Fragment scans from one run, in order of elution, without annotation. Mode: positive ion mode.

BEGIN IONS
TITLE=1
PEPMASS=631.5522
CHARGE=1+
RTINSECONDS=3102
163.055 14
267.208 17
268.215 16
272.216 17
289.212 20
290.239 27
345.293 67
346.285 100
347.288 20
556.555 18
END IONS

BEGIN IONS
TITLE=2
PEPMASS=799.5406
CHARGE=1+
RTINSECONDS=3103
339.320 6
341.329 8
361.314 3
459.316 100
461.312 82
487.336 2
600.611 3
614.608 3
781.679 11
END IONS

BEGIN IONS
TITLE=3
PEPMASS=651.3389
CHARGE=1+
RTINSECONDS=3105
181.212 2
277.230 11
295.308 87
322.053 51
341.334 5
595.420 2
632.823 6
634.285 100
END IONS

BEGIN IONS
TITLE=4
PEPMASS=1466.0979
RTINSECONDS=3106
732.717 62
733.664 100
734.614 58
746.674 9
747.675 14
748.670 9
915.680 3
916.738 6
917.741 4
1407.094 6
END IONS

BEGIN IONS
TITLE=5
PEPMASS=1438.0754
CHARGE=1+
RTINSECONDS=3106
706.655 93
707.623 3
720.683 12
732.670 100
733.669 4
746.684 15
889.712 5
915.670 6
1379.094 5
END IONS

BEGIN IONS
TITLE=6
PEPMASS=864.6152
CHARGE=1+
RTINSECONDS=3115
522.762 4
540.579 36
653.661 44
679.677 40
702.706 4
732.692 4
733.648 4
763.553 4
806.623 100
846.829 12
END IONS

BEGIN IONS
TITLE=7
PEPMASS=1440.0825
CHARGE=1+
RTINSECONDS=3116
706.642 85
707.634 88
708.721 21
720.638 12
721.646 14
732.655 88
733.629 100
734.612 24
746.645 14
747.640 17
END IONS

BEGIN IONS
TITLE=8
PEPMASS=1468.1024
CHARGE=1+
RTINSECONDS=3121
98.984 2
124.999 7
184.073 100
185.076 21
186.077 11
734.560 2
END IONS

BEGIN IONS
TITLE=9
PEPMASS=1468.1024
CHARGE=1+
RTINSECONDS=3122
732.673 30
733.678 76
734.655 100
735.632 74
736.623 27
747.657 9
748.671 15
749.675 10
917.727 7
1409.132 7
END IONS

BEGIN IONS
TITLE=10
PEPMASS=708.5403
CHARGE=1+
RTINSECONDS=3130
124.999 8
184.073 100
185.076 30
186.077 18
END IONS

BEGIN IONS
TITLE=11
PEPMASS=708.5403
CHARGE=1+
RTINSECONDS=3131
183.981 100
184.971 31
185.983 15
689.655 2
690.634 3
END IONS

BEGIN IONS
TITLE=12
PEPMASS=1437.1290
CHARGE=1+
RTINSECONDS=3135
705.622 67
706.597 3
719.680 4
732.605 100
733.586 4
746.644 9
888.667 2
915.632 100
916.628 5
END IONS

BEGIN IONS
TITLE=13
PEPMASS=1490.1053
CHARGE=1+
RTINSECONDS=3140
732.676 90
733.673 83
746.696 12
747.692 12
758.701 100
759.682 89
772.689 13
773.717 14
942.768 6
1432.166 11
END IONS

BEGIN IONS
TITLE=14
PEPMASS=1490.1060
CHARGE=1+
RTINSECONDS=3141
732.645 90
746.677 13
758.628 100
772.673 14
915.662 6
941.700 6
1431.071 6
END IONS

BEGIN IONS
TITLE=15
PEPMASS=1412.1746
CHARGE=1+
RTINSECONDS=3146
705.695 67
706.673 100
707.670 38
719.703 3
720.697 4
888.710 28
889.733 60
890.740 35
END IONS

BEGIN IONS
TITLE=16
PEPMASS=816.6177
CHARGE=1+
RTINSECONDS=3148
184.022 23
629.738 17
630.696 19
631.693 100
633.707 7
718.557 26
757.591 55
758.668 40
798.770 6
799.777 8
END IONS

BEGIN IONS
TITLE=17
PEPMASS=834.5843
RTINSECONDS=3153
184.006 100
185.007 26
186.008 9
207.924 3
627.631 4
649.613 17
747.602 7
END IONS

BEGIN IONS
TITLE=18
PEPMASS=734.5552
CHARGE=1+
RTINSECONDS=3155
183.995 100
185.016 27
186.002 10
END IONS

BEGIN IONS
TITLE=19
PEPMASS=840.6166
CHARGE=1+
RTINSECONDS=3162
629.626 6
641.711 3
653.635 9
654.651 17
655.652 100
699.636 2
781.599 3
782.641 56
822.813 3
END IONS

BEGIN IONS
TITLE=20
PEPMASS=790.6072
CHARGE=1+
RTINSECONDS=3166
183.996 100
524.398 12
591.647 31
604.760 9
605.647 76
649.624 18
692.590 22
730.607 17
731.654 11
732.665 86
END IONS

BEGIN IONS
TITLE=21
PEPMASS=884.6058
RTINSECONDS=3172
478.373 14
502.480 19
503.494 11
604.361 13
628.369 20
630.451 11
824.558 100
825.673 40
866.812 45
867.682 26
END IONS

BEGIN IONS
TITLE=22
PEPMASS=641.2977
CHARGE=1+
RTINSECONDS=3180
249.253 5
267.231 70
340.017 32
622.031 3
624.231 100
END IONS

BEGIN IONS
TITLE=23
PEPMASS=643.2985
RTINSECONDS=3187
249.255 3
250.310 2
267.256 33
268.244 15
269.329 14
340.046 7
341.040 5
342.131 14
359.410 3
626.225 100
END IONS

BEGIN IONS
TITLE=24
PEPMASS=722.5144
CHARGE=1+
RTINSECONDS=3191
183.998 42
184.979 9
266.244 2
359.258 34
362.284 3
364.266 100
597.549 10
598.527 6
704.551 16
END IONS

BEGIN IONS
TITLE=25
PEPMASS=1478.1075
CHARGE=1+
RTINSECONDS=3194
720.626 89
734.637 14
758.610 100
759.250 4
772.669 15
903.653 6
941.732 6
1419.147 6
END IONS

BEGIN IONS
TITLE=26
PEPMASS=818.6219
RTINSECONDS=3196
184.024 83
605.712 22
606.790 17
607.635 69
633.648 80
649.629 56
758.588 21
759.585 100
760.745 51
800.669 29
END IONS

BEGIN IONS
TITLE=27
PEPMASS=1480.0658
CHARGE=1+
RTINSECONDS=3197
720.647 54
721.658 93
722.632 44
734.602 11
735.641 13
758.676 56
759.673 100
760.661 67
773.668 15
1421.121 12
END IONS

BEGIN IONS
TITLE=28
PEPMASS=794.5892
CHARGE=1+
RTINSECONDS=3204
183.989 100
184.984 21
186.004 5
609.754 2
651.641 7
652.643 5
653.645 26
712.613 7
735.592 3
END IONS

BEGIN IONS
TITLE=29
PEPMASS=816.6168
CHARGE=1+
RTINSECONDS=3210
183.977 12
605.641 100
617.682 5
629.624 11
630.664 14
631.658 97
675.655 5
718.590 21
757.619 29
758.652 31
END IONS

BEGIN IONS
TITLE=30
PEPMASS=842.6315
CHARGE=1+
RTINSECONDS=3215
183.943 31
341.414 2
631.715 4
655.635 12
656.605 15
657.616 100
782.709 3
783.588 12
784.628 59
824.862 4
END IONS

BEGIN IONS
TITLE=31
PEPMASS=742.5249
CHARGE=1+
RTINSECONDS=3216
95.085 4
146.982 10
184.073 100
313.273 13
314.277 18
315.279 8
537.487 5
559.468 6
600.505 5
601.508 38
END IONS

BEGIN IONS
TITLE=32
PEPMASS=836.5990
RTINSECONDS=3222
183.975 100
184.993 22
185.964 7
207.891 2
651.559 54
738.667 3
749.572 3
754.645 3
END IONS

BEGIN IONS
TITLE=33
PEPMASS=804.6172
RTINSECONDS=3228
184.022 7
604.846 3
605.667 100
619.625 4
621.599 12
649.668 2
744.796 9
745.634 70
746.691 92
END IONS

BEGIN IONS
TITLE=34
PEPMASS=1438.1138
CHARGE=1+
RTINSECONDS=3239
690.673 5
691.928 11
692.690 100
706.703 12
746.676 77
747.663 7
760.680 17
875.739 3
929.687 12
1379.163 5
END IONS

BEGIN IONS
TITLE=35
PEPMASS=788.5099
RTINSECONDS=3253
183.983 19
184.996 6
185.985 5
603.607 30
647.577 98
665.602 6
690.535 3
729.562 5
745.526 100
END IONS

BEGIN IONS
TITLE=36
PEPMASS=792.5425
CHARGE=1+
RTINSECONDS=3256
184.027 25
185.006 3
605.674 3
606.685 8
607.672 22
651.632 100
END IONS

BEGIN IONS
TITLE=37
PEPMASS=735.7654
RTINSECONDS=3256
146.981 2
184.073 100
185.076 19
186.077 5
368.387 48
END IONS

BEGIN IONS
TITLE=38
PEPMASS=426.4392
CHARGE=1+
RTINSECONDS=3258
170.109 28
212.202 12
259.268 26
366.116 17
367.454 20
368.372 13
369.382 12
397.457 18
409.457 100
418.126 26
END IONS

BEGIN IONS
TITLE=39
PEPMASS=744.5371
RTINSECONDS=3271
183.995 19
184.991 4
601.605 8
602.740 16
603.600 100
684.504 2
END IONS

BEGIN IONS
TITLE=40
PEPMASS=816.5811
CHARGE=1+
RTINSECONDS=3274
184.020 100
550.432 17
605.689 11
631.681 69
675.650 13
718.681 5
755.678 6
756.637 66
757.612 91
773.604 6
END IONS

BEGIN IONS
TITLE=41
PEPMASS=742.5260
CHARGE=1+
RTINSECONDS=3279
184.026 20
601.620 100
681.668 2
682.592 22
683.577 8
END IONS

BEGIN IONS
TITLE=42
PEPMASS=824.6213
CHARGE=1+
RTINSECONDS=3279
183.991 22
185.090 5
625.709 35
639.673 100
683.729 7
723.651 8
742.753 24
765.695 20
766.774 42
806.733 15
END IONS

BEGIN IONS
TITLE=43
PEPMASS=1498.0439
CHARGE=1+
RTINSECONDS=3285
731.780 19
732.690 76
746.729 10
748.587 10
749.685 11
766.674 100
767.702 34
780.726 19
949.811 38
950.766 25
END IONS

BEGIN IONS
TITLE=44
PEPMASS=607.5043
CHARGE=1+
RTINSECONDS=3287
135.045 3
261.264 4
265.238 7
266.276 6
267.255 5
277.239 4
279.264 100
309.255 7
551.416 8
589.598 12
END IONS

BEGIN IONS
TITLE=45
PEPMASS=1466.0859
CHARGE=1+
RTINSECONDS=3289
718.673 33
719.620 82
720.611 51
732.622 100
734.564 94
746.616 37
747.613 52
748.612 59
917.664 50
918.771 54
END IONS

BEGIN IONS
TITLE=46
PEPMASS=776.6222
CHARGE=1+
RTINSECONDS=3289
125.000 4
184.073 100
185.076 15
186.077 15
187.080 2
577.517 2
591.530 3
END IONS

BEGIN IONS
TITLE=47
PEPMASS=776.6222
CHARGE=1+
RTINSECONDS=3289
184.014 17
185.047 4
186.013 3
577.640 75
591.630 100
607.567 16
635.629 14
717.623 4
718.673 12
758.780 3
END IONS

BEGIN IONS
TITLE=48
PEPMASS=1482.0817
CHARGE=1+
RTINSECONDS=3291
716.663 82
734.752 20
735.769 20
736.759 22
746.722 29
747.806 27
748.769 22
764.704 8
766.660 100
899.807 10
END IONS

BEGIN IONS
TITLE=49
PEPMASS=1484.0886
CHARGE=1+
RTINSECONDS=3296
718.660 100
732.718 12
742.701 48
756.688 8
766.705 72
768.687 11
780.736 15
901.722 6
949.788 9
1425.199 6
END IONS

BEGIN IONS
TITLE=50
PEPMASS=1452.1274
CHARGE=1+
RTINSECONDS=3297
716.670 3
718.606 100
719.606 4
732.688 11
734.640 63
735.627 5
748.626 13
901.810 3
917.663 9
1393.150 4
END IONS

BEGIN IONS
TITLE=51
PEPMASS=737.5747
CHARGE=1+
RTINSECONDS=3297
125.000 4
184.073 100
185.077 36
186.077 27
187.081 3
END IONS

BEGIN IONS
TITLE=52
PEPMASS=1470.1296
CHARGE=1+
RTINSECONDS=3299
734.660 62
735.654 100
736.622 52
748.642 9
749.648 15
750.642 8
917.686 3
918.701 6
919.676 4
1411.187 6
END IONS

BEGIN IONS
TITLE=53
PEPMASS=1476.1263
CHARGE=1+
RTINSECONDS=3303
734.718 93
735.703 80
742.701 100
743.680 91
748.745 16
749.731 12
756.695 15
757.714 13
918.723 8
1418.231 11
END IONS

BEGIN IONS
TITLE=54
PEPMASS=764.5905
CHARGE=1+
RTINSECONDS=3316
125.000 3
184.073 100
185.077 42
186.077 45
187.081 9
END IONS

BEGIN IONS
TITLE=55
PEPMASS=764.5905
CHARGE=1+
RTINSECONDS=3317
184.022 100
185.002 56
186.001 52
186.994 14
187.976 2
705.585 10
END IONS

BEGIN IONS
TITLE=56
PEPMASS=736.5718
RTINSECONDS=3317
184.073 100
185.076 25
186.077 10
736.575 3
END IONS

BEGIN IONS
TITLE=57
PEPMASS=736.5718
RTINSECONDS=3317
184.035 100
185.041 30
186.025 11
378.300 3
END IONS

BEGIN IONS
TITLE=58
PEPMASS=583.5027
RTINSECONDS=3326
203.148 10
267.252 6
269.242 19
277.264 9
279.287 100
285.277 15
491.574 17
509.654 8
547.668 6
565.633 31
END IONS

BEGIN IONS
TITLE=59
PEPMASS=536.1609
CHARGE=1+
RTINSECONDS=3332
147.065 19
149.044 37
221.084 13
223.063 9
281.050 100
299.061 50
326.965 13
341.017 15
344.975 12
415.035 45
END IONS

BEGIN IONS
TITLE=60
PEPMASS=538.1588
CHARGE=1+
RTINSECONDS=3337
147.065 32
149.044 61
281.050 87
282.051 41
283.047 100
299.060 42
300.061 23
301.058 48
328.962 21
417.033 64
END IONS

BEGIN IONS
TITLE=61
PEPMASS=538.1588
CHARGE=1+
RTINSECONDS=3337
281.049 10
282.054 6
283.052 13
298.980 3
301.054 2
504.274 4
505.154 42
520.326 9
521.169 100
END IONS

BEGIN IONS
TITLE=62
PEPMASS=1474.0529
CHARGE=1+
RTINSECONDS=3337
361.326 19
364.347 24
583.650 12
609.692 15
724.684 71
730.793 11
744.946 14
750.684 100
946.874 23
972.973 11
END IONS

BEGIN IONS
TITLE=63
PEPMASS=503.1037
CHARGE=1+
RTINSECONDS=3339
147.065 45
149.044 87
221.084 29
281.050 100
299.060 52
326.965 38
341.017 26
344.975 32
359.027 13
415.035 52
END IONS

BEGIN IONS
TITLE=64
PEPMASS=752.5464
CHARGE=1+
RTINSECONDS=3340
364.311 74
365.311 100
366.297 49
387.325 25
388.347 50
389.345 38
390.313 29
391.331 49
392.329 26
734.649 52
END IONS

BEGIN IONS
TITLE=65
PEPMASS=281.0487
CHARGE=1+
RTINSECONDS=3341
248.988 1
265.019 20
266.999 2
281.050 100
END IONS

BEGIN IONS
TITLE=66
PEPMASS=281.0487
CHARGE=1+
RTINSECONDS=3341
111.070 4
135.126 4
149.130 4
165.127 4
245.240 28
246.227 18
263.145 100
264.214 46
265.092 8
266.975 16
END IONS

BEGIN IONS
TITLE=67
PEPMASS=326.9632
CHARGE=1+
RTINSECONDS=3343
127.070 10
133.066 10
175.075 15
180.176 10
201.216 14
250.952 100
267.110 30
291.220 30
296.216 11
309.346 53
END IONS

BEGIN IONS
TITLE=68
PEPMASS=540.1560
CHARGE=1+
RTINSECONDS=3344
147.065 24
149.044 54
151.041 37
281.050 31
282.051 27
283.047 100
284.048 32
285.044 38
301.058 51
419.030 22
END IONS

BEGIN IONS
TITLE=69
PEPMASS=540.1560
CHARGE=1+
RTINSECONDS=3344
281.078 2
282.118 3
283.097 12
284.081 5
285.088 6
301.077 3
506.359 3
507.212 42
522.395 9
523.234 100
END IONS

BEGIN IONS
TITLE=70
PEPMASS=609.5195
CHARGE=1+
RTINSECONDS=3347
269.216 8
277.257 7
279.277 100
285.280 8
305.282 24
311.290 9
355.260 5
517.600 6
535.628 7
591.629 28
END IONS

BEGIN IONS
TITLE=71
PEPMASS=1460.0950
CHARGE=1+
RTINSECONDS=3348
677.362 22
692.714 51
728.925 43
730.811 100
769.853 18
771.039 28
927.941 31
1289.820 27
1383.475 42
1401.397 43
END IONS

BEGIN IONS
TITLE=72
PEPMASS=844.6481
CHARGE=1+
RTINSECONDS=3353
146.981 12
184.073 100
189.787 3
330.158 3
421.258 3
454.287 3
503.451 3
573.680 4
661.551 6
785.531 13
END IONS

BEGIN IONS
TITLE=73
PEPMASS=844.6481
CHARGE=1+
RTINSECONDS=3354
184.049 8
659.719 11
661.648 2
703.763 4
784.621 14
785.592 72
786.683 100
826.748 3
END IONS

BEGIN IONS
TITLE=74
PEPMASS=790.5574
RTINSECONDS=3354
184.002 60
185.027 22
186.019 19
187.090 2
605.643 100
649.624 4
731.552 40
747.714 3
END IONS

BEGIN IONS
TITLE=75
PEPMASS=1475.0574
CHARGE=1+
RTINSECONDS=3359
690.682 61
716.625 94
726.640 19
732.646 40
744.713 62
760.633 100
769.494 18
770.862 34
774.635 21
786.678 36
END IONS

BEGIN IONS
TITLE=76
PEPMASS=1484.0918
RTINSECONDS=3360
735.657 100
736.771 68
748.768 29
749.670 86
762.520 61
763.522 28
768.564 49
784.755 41
1216.060 46
1268.323 30
END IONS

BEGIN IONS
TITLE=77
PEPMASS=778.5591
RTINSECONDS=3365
387.294 27
388.392 43
389.329 25
390.298 65
391.308 100
392.320 58
637.760 6
719.649 34
759.719 5
760.659 46
END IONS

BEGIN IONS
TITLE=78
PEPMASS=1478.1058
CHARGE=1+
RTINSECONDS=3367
692.568 45
718.615 100
732.677 9
734.734 9
744.546 10
760.637 67
774.685 16
786.635 27
800.754 10
943.757 11
END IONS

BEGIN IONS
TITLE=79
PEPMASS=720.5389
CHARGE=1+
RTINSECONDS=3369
95.085 3
125.000 3
184.073 100
185.077 14
186.077 4
577.517 3
578.523 4
579.524 29
END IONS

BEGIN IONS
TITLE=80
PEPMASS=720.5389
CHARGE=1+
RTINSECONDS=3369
184.018 11
577.644 10
578.677 17
579.624 100
END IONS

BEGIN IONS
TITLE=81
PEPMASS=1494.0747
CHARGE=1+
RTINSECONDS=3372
733.723 23
734.655 92
735.644 75
748.674 16
749.698 14
760.667 86
761.666 100
762.760 15
775.697 21
777.692 14
END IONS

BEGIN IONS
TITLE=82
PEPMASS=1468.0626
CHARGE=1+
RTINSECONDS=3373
577.573 71
707.583 14
708.594 17
718.615 27
733.763 42
734.619 72
735.676 30
750.584 100
760.964 20
761.679 25
END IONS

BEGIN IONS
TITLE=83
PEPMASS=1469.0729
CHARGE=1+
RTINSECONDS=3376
362.369 6
576.964 7
577.788 53
611.728 39
707.725 8
718.725 22
719.620 9
733.941 7
751.576 15
752.602 100
END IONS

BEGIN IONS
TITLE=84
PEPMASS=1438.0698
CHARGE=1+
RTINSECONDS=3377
577.583 67
578.571 100
579.575 43
718.604 47
719.602 67
720.579 35
END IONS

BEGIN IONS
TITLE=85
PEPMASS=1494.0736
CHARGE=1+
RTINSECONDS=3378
732.728 26
733.737 39
734.715 100
748.798 13
760.699 99
761.746 36
762.818 18
774.710 15
943.891 10
1435.204 7
END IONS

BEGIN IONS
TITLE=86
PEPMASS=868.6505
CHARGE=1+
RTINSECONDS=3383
504.471 3
586.324 3
682.797 3
683.679 34
685.581 4
808.602 9
809.630 15
810.696 100
850.713 8
851.792 3
END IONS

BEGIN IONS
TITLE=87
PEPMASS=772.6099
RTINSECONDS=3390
183.999 100
184.938 19
185.938 3
631.543 6
649.568 3
712.545 4
729.501 35
END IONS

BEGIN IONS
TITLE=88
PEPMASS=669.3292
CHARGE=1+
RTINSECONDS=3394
277.307 11
295.296 100
340.082 33
650.090 4
651.166 6
652.302 84
END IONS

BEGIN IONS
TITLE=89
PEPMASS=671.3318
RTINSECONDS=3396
279.342 3
295.323 44
296.315 22
297.321 23
340.130 8
341.134 7
342.053 20
651.879 4
652.552 4
654.298 100
END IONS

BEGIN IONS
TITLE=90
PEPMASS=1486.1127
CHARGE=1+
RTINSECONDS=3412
341.360 4
577.540 21
627.044 4
627.659 33
718.595 66
719.671 7
732.595 10
768.598 100
803.794 4
951.726 9
END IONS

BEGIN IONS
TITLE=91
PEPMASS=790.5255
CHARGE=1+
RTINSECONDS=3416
184.061 8
185.037 3
605.681 65
649.652 100
650.275 3
667.667 6
731.615 4
747.580 98
748.194 3
END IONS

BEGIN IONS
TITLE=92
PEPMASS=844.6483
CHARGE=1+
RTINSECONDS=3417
184.082 6
462.432 7
633.803 5
645.759 7
659.704 100
703.705 13
784.711 8
785.646 34
786.708 61
826.743 15
END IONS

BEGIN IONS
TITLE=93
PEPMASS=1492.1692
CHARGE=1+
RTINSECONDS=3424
718.702 86
732.695 13
744.731 2
748.799 2
774.711 100
775.474 3
788.746 15
901.744 5
957.736 9
1433.186 6
END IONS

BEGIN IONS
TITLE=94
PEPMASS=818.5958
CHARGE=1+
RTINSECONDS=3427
184.045 100
508.575 3
550.434 16
633.715 21
676.676 8
677.675 14
758.713 9
759.661 59
774.626 12
775.658 12
END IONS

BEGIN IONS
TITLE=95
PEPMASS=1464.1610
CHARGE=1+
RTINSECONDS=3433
718.705 7
719.990 17
720.721 100
734.734 12
744.694 74
745.703 12
746.715 7
758.706 13
927.751 10
1405.180 6
END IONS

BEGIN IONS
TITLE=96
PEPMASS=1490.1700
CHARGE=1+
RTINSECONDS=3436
744.727 80
745.693 100
746.663 72
758.672 10
759.689 16
760.699 9
927.677 5
928.732 8
929.753 6
1431.178 6
END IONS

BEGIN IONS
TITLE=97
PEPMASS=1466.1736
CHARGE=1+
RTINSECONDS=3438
98.984 4
124.999 11
184.073 100
185.076 12
186.077 4
END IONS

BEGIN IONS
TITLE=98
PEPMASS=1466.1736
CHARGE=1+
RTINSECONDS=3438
720.736 89
721.707 100
722.689 55
734.696 11
735.695 12
744.698 36
745.703 63
746.684 71
759.706 12
1407.158 12
END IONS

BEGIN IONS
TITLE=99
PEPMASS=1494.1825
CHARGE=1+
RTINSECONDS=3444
720.716 100
734.728 12
746.749 38
747.738 56
748.710 38
761.841 8
774.697 73
788.744 16
957.727 11
1435.161 11
END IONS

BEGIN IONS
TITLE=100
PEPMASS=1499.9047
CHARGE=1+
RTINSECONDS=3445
740.657 28
744.721 50
756.935 36
766.939 24
780.835 29
782.773 52
1127.231 40
1139.084 31
1140.235 94
1499.892 100
END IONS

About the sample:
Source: Homo sapiens
Instrument: LTQ Orbitrap Velos
Preparation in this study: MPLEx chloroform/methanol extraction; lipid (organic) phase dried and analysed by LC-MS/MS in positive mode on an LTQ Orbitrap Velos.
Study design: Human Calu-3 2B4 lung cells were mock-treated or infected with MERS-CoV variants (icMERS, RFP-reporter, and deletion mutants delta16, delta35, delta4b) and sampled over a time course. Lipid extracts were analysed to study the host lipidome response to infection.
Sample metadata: time: 3 hours; treatment: MERS-CoV delta16 mutant infection; material: Calu-3 2B4 cells; method: lipidomics, positive mode
Project: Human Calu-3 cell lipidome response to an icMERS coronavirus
